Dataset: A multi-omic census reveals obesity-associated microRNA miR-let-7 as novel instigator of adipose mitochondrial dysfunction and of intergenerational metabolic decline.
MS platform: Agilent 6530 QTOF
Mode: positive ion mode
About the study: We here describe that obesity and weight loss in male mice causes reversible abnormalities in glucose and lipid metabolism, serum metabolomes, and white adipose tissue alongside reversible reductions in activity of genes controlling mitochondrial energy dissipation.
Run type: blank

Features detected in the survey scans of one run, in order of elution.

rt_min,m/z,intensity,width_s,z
9.08,418.304,8.0e2,13,-
9.09,498.899,1.9e3,8,-
9.09,261.132,1.6e3,14,-
9.09,263.075,1.6e3,5,-
9.09,274.273,1.0e3,8,-
9.09,215.124,8.0e2,13,-
9.10,257.304,1.4e3,25,-
9.10,251.047,1.7e3,5,-
9.10,501.162,1.3e3,5,-
9.11,217.106,2.3e3,16,-
9.11,331.209,9.4e2,5,-
9.11,167.034,8.1e2,30,-
9.11,135.003,7.9e2,24,-
9.11,422.325,2.1e3,20,-
9.11,448.345,1.0e3,3,-
9.11,459.279,8.5e2,6,-
9.12,326.519,9.1e2,4,-
9.12,341.361,8.8e2,14,-
9.13,471.264,7.6e2,2,-
9.13,327.197,1.6e3,7,-
9.13,694.140,1.1e3,10,-
9.13,425.358,7.5e2,3,-
9.14,352.338,1.3e3,13,-
9.14,294.178,1.1e3,12,-
9.14,393.300,7.5e2,4,-
9.15,501.169,1.2e3,10,-
9.15,328.201,7.9e2,5,-
9.15,341.267,7.8e2,2,-
9.15,443.306,1.9e3,15,-
9.15,159.025,1.1e3,5,-
9.16,90.935,9.8e2,22,-
9.16,329.193,8.3e2,2,-
9.17,434.197,7.7e2,22,-
9.17,405.302,2.0e3,4,-
9.17,298.344,9.1e2,3,-
9.17,634.451,8.1e2,22,-
9.17,481.243,7.7e2,8,-
9.18,273.169,1.1e3,13,-
9.18,997.686,8.9e2,3,-
9.18,383.202,9.5e2,9,-
